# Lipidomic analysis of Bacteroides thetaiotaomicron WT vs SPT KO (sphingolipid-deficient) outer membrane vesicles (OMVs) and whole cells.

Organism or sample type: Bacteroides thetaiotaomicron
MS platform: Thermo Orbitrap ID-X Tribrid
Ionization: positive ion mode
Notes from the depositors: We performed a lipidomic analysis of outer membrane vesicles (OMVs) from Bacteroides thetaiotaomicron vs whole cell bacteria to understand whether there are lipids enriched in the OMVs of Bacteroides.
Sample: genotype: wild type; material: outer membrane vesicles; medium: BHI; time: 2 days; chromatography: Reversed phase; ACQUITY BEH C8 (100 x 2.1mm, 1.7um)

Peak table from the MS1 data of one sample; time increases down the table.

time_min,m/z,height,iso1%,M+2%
6.61,860.667,1.3e5,55,-
6.61,551.429,7.1e4,37,-
6.62,706.397,1.5e5,38,-
6.62,712.414,1.5e5,32,-
6.62,330.699,7.1e4,-,-
6.62,720.413,5.4e4,-,-
6.62,816.641,1.4e5,52,-
6.62,729.404,7.1e4,-,-
6.62,774.385,7.0e4,53,-
6.62,382.679,5.1e4,49,-
6.63,465.336,7.0e4,-,-
6.64,530.442,1.8e5,38,-
6.64,495.405,1.3e5,37,-
6.64,772.615,1.3e5,60,-
6.64,1026.831,9.0e4,68,-
6.64,271.227,7.6e4,-,-
6.65,953.706,6.0e4,90,-
6.65,728.589,1.3e5,36,-
6.65,338.330,5.6e4,-,-
6.66,419.298,7.2e4,-,-
6.67,483.347,1.4e5,34,-
6.67,684.562,1.1e5,39,-
6.67,419.332,6.0e4,-,-
6.67,505.329,3.1e5,35,5
6.67,923.638,1.1e5,72,-
6.68,441.316,8.3e4,-,-
6.69,628.195,1.5e5,53,35
6.69,640.536,9.8e4,41,-
6.69,492.855,5.0e4,-,-
6.69,607.472,5.4e4,-,-
6.70,414.431,1.6e5,27,-
6.71,606.469,1.7e5,72,-
6.71,436.413,1.2e5,38,-
6.71,419.332,9.2e4,32,-
6.71,596.510,7.1e4,44,-
6.71,782.086,6.0e4,-,-
6.71,482.883,1.5e5,-,-
6.71,756.502,6.1e4,55,-
6.71,459.270,5.0e4,37,-
6.72,552.484,6.2e4,41,-
6.72,607.510,5.3e4,-,-
6.73,275.164,3.2e5,22,-
6.73,875.580,9.2e4,53,24
6.73,503.268,7.0e4,20,-
6.73,781.584,6.7e4,37,-
6.74,477.369,3.0e5,29,-
6.75,450.358,5.4e4,-,-
6.75,1061.601,2.3e5,76,23
6.75,679.364,8.7e4,37,-
6.76,467.352,6.6e4,-,-
6.77,507.345,1.8e5,30,-
6.77,523.436,1.1e5,33,-
6.77,925.653,7.7e4,86,-
6.77,558.473,3.0e5,36,7
6.77,683.480,2.7e5,36,-
6.77,475.270,5.3e4,22,-
6.78,326.342,6.8e4,-,-
6.78,419.335,6.8e4,-,-
6.80,560.504,6.6e4,-,-
6.81,419.299,5.6e4,-,-
6.82,449.342,7.1e4,37,-
6.83,451.357,8.0e4,-,-
6.83,474.347,3.6e5,28,-
6.83,473.339,1.1e5,-,-
6.84,452.365,2.6e5,27,-
6.84,489.313,2.4e5,37,-
6.84,505.329,2.4e5,33,-
6.84,892.655,9.5e4,67,-
6.84,483.347,8.4e4,-,-
6.84,491.329,6.0e4,47,-
6.85,523.397,1.2e5,29,-
6.86,590.478,5.0e4,51,-
6.87,623.476,5.2e4,31,-
6.88,338.909,2.0e5,-,-
6.89,352.925,1.1e5,-,-
6.89,489.334,1.1e5,38,-
6.89,594.413,2.9e5,32,-
6.89,635.489,1.6e5,-,-
6.90,352.357,1.7e5,25,-
6.90,599.428,1.0e5,41,-
6.90,374.339,7.1e4,22,-
6.91,565.444,2.7e5,34,-
6.91,582.453,2.2e5,36,-
6.92,873.622,4.1e5,55,18
6.92,560.471,7.4e4,52,-
6.93,635.991,1.0e5,52,-
6.93,887.638,8.7e4,50,-
6.93,471.287,1.2e5,-,-
6.93,551.515,5.6e4,-,-
6.93,576.324,5.1e4,-,-
6.95,741.456,7.8e4,46,-
6.95,622.538,6.2e4,52,-
6.96,481.425,1.3e5,29,-
6.96,758.482,6.3e4,51,-
6.97,606.507,8.3e4,39,-
6.99,792.500,1.3e5,31,-
6.99,808.465,1.3e5,44,-
6.99,616.479,5.3e4,-,-
7.01,697.495,1.5e5,41,-
7.01,527.371,5.8e4,-,-
7.01,572.826,5.0e4,-,-
7.01,509.420,2.1e5,31,-
7.01,544.457,2.0e5,33,-
7.01,522.449,5.6e4,35,-
7.02,666.434,1.1e5,32,-
7.02,521.258,6.7e4,34,-
7.04,833.543,1.2e5,46,19
7.05,838.498,1.6e5,62,13
7.05,593.418,1.4e5,32,-
7.06,555.462,1.9e5,35,-
7.06,613.515,1.2e5,38,-
7.06,299.258,1.1e5,20,-
7.06,652.455,8.9e4,48,-
7.06,313.237,8.5e4,-,-
7.08,453.442,3.4e5,27,-
7.08,838.477,2.0e5,56,16
7.08,1240.811,6.1e4,83,-
7.09,475.423,6.3e4,-,-
7.10,497.420,5.9e4,-,-
7.10,374.880,5.8e4,-,-
7.11,450.873,6.7e4,-,-
7.12,664.510,1.1e5,68,-
7.13,504.304,2.3e5,-,-
7.13,780.648,1.9e5,53,13
7.13,454.867,1.1e5,-,-
7.13,701.690,7.5e4,52,-
7.14,499.349,6.0e4,-,-
7.15,596.469,1.7e5,35,-
7.15,505.299,7.3e4,33,-
7.17,637.492,4.0e5,42,8
7.17,479.371,1.6e5,35,-
7.17,383.331,5.9e4,-,-
7.17,453.442,2.1e5,27,-
7.17,796.534,5.8e4,53,-
7.18,630.411,9.4e4,-,-
7.19,610.435,7.4e4,-,-
7.19,579.460,4.1e5,35,8
7.19,537.413,3.3e5,29,6
7.19,699.508,1.3e5,47,-
7.19,509.351,5.9e4,-,-
7.20,487.318,1.0e5,35,-
7.20,465.336,1.0e5,28,-
7.20,921.610,8.8e4,74,-
7.21,923.638,9.6e4,52,-
7.21,463.309,9.7e4,-,-
7.21,467.410,5.4e4,-,-
7.22,498.346,2.3e5,-,-
7.22,887.638,5.7e4,67,-
7.23,505.308,2.0e5,28,-
7.23,484.379,1.6e5,31,-
7.23,349.347,1.4e5,19,-
7.23,806.664,1.4e5,57,15
7.23,854.700,1.1e5,61,-
7.23,711.495,9.2e4,32,-
7.23,955.679,9.2e4,-,-
7.23,956.682,9.1e4,26,-
7.23,935.674,6.1e4,66,-
7.23,447.347,4.1e5,30,-
7.23,907.643,3.3e5,66,20
7.23,653.441,9.4e4,56,-
7.24,755.471,1.8e5,37,-
7.24,299.258,8.8e4,-,-
7.25,495.441,3.2e5,28,6
7.25,772.498,1.7e5,43,-
7.25,367.336,1.3e5,28,-
7.25,793.418,5.9e4,66,-
7.25,777.453,5.6e4,55,-
7.27,842.579,2.3e5,50,-
7.27,828.498,1.7e5,42,12
7.27,1224.817,1.5e5,103,39
7.27,599.463,1.4e5,47,-
7.27,966.454,8.4e4,55,-
7.27,890.468,2.2e5,58,17
7.27,952.439,1.2e5,47,-
7.27,524.504,1.1e5,39,-
7.27,904.484,6.1e4,57,-
7.27,958.456,5.7e4,42,-
7.27,907.458,5.6e4,-,-
7.28,540.426,1.4e5,33,-
7.29,541.386,1.2e5,-,-
7.29,694.033,6.2e4,-,-
7.30,536.465,3.0e5,34,7
7.30,514.483,1.3e5,37,-
7.31,680.450,1.8e5,36,-
7.31,693.531,8.9e4,-,-
7.31,523.436,4.1e5,36,6
7.31,579.402,8.9e4,32,-
7.31,649.502,7.8e4,49,-
7.31,981.737,5.9e4,54,-
7.32,451.357,4.1e5,30,-
7.32,558.473,4.0e5,37,7
7.32,551.467,6.3e4,-,-
7.33,586.504,2.1e5,44,9
7.33,909.658,7.6e4,74,-
7.33,663.507,5.9e4,55,-
7.33,598.481,1.3e5,42,-
7.34,452.870,1.4e5,-,-
7.34,427.378,8.4e4,38,-
7.34,449.360,7.2e4,26,-
7.34,682.448,6.1e4,49,-
7.35,695.534,2.2e5,45,-
7.36,666.471,7.4e4,45,-
7.36,513.397,1.2e5,42,-
7.38,469.368,1.2e5,38,-
7.38,451.321,7.3e4,33,-
7.39,511.436,1.1e5,-,-
7.39,546.473,7.4e4,-,-
7.40,467.292,3.0e5,30,-
7.40,512.431,2.4e5,33,-
7.40,445.310,1.6e5,31,-
7.40,810.550,6.5e4,51,-
7.41,634.445,7.7e4,43,-
7.41,570.473,6.8e4,39,-
7.41,603.460,5.1e4,-,-
7.42,713.523,1.1e5,52,-
7.42,505.329,7.2e4,37,-
7.43,720.413,1.3e5,33,-
7.43,551.329,9.0e4,35,-
7.44,481.425,3.8e5,34,-
7.44,660.391,2.7e5,36,8
7.44,728.379,2.5e5,40,-
7.44,689.454,1.9e5,34,-
7.44,740.462,5.9e4,111,-
7.44,810.382,5.7e4,36,-
7.44,548.465,5.6e4,-,-
7.44,666.940,5.2e4,92,-
7.44,833.428,5.1e4,-,-
7.44,734.396,5.1e4,-,-
7.44,593.475,3.1e5,40,-
7.44,666.408,2.2e5,38,-
7.44,706.397,2.1e5,50,-
7.44,735.460,1.7e5,35,-
7.44,757.442,1.5e5,45,15
7.44,695.471,1.2e5,44,-
7.44,790.349,1.1e5,36,-
7.44,742.394,1.1e5,50,-
7.44,859.539,8.9e4,53,-
7.44,796.366,8.6e4,44,-
7.44,510.488,8.4e4,-,-
7.44,819.412,8.0e4,45,-
7.44,749.477,7.8e4,34,-
7.44,804.365,7.5e4,50,-
7.44,832.338,7.0e4,-,-
7.44,825.429,6.6e4,32,-
7.44,729.471,6.4e4,76,-
7.44,641.418,6.3e4,-,-
7.45,655.949,8.1e4,41,-
7.46,271.227,5.6e4,-,-
7.46,911.695,2.1e5,59,27
7.46,702.214,1.5e5,61,49
7.47,453.394,4.0e5,28,-
7.47,488.431,2.5e5,39,-
7.47,509.360,1.4e5,29,-
7.47,963.784,1.0e5,52,-
7.47,354.373,1.0e5,-,-
7.48,467.352,1.4e5,-,-
7.48,285.242,1.2e5,-,-
7.48,243.195,8.7e4,-,-
7.48,490.338,6.3e4,-,-
7.48,432.896,5.7e4,-,-
7.48,818.025,8.9e4,-,-
7.48,547.473,6.6e4,29,-
7.49,594.507,2.7e5,42,-
7.49,572.525,9.8e4,37,-
7.49,839.505,9.0e4,33,-
7.49,981.473,6.6e4,38,-
7.49,483.345,5.8e4,-,-
7.49,969.737,5.2e4,56,-
7.49,1048.458,5.2e4,61,-
7.50,769.487,3.0e5,39,11
7.50,552.432,2.0e5,-,-
7.50,967.458,1.0e5,-,-
7.50,299.258,8.7e4,-,-
7.50,505.329,7.8e4,-,-
7.50,791.469,9.3e4,43,-
7.50,617.475,8.7e4,-,-
7.51,786.513,3.3e5,39,9
7.51,807.434,1.1e5,40,-
7.51,569.454,6.1e4,-,-
7.51,552.197,5.5e4,-,-
7.54,505.290,9.5e4,34,-
7.54,1008.443,5.5e4,35,-
7.54,538.520,1.9e5,43,-
7.54,918.499,1.1e5,42,-
7.54,972.471,1.0e5,41,-
7.54,828.514,8.2e4,109,-
7.54,836.998,6.4e4,-,-
7.54,590.514,5.1e4,-,-
7.55,842.513,2.8e5,58,12
7.55,966.454,2.1e5,-,-
7.55,612.496,1.4e5,35,-
7.55,980.470,1.3e5,-,-
7.55,635.460,1.0e5,38,19
7.55,817.523,1.0e5,106,-
7.55,578.512,8.1e4,45,-
7.55,986.487,7.7e4,51,-
7.55,505.387,7.5e4,-,-
7.55,840.007,6.3e4,-,-
7.55,651.426,6.2e4,-,-
7.56,537.451,1.3e5,34,-
7.56,553.390,4.1e5,35,-
7.56,694.466,1.8e5,52,-
7.56,921.474,8.2e4,-,-
7.57,968.789,3.4e5,55,19
7.57,709.549,2.8e5,35,9
7.57,566.455,1.3e5,33,-
7.57,1077.972,1.2e5,94,36
7.57,663.507,8.2e4,47,-
7.59,579.546,1.8e5,36,-
7.59,581.562,9.8e4,36,-
7.60,516.426,5.4e4,-,-
7.60,569.385,1.9e5,33,-
7.60,572.489,1.7e5,43,-
7.60,564.430,8.9e4,29,-
7.61,677.523,1.7e5,40,-
7.61,648.460,1.3e5,43,-
7.61,698.498,1.2e5,46,-
7.62,555.402,9.0e4,-,-
7.64,520.406,7.3e4,-,-
7.64,504.458,8.8e4,-,-
7.65,539.526,7.8e4,33,-
7.65,517.317,2.9e5,31,-
7.65,519.402,2.1e5,-,-
7.65,567.405,1.5e5,-,-
7.65,834.432,9.7e4,-,-
7.65,665.556,7.6e4,44,-
7.66,915.431,8.6e4,53,-
7.66,788.448,8.0e4,34,-
7.66,901.416,8.0e4,-,-
7.66,875.417,6.7e4,51,-
7.67,564.394,5.9e4,-,-
7.67,983.752,5.7e4,44,-
7.69,525.451,1.2e5,-,-
7.69,548.429,1.2e5,41,-
7.69,560.489,1.0e5,-,-
7.69,1049.857,5.3e4,74,-
7.70,785.473,1.5e5,44,-
7.70,394.215,1.0e5,-,-
7.70,521.258,7.2e4,-,-
7.70,769.009,6.9e4,82,-
7.70,495.335,6.2e4,-,-
7.70,477.325,5.5e4,-,-
7.71,703.972,1.3e5,-,-
7.71,562.481,9.5e4,43,-
7.71,853.461,7.5e4,44,-
7.71,568.409,6.7e4,-,-
7.71,512.362,5.6e4,-,-
7.71,491.340,5.2e4,-,-
7.71,739.447,5.1e4,-,-
7.71,684.497,3.0e5,73,-
7.71,524.504,2.9e5,39,-
7.71,763.491,2.3e5,45,-
7.71,586.541,2.1e5,33,-
7.71,1300.975,2.1e5,85,34
7.71,833.428,2.0e5,-,-
7.71,706.479,1.9e5,73,-
7.71,839.445,1.6e5,39,-
7.71,847.444,1.5e5,54,-
7.71,868.599,1.3e5,49,-
7.71,1035.697,1.3e5,-,-
7.71,1330.039,1.1e5,85,-
7.71,766.466,1.0e5,43,-
7.71,1322.957,9.3e4,84,-
7.71,561.489,8.9e4,35,46
7.71,600.520,7.2e4,-,-
7.71,777.474,7.2e4,-,-
7.71,509.351,6.8e4,-,-
7.71,401.223,6.7e4,-,-
7.71,1050.228,6.6e4,-,-
7.71,824.398,6.0e4,-,-
7.71,1013.214,6.0e4,142,-
7.71,763.934,5.7e4,65,-
7.71,1024.205,5.6e4,135,-
7.72,669.965,2.9e5,70,-
7.72,695.487,2.0e5,90,-
7.72,680.956,1.9e5,74,-
7.72,691.947,1.5e5,95,-
7.72,734.429,1.3e5,54,-
7.72,756.410,9.3e4,34,-
7.72,1366.921,8.9e4,63,-
7.72,379.248,8.3e4,-,-
7.72,1293.895,7.6e4,-,-
7.72,737.464,7.5e4,88,-
7.72,740.473,7.2e4,65,-
7.72,698.942,7.1e4,82,-
7.72,1092.936,6.5e4,65,-
7.72,937.387,6.4e4,-,-
7.72,394.717,5.9e4,-,-
7.72,1038.205,5.8e4,113,-
7.72,951.402,5.6e4,69,-
7.72,1035.196,5.5e4,-,-
7.72,381.215,5.1e4,-,-
7.72,748.412,5.1e4,-,-
7.73,674.407,2.9e5,36,-
7.73,680.424,2.8e5,41,-
7.73,742.395,2.4e5,43,-
7.73,720.413,2.3e5,42,-
7.73,1271.912,1.6e5,62,30
7.73,709.932,1.0e5,79,-
7.73,810.382,8.8e4,41,-
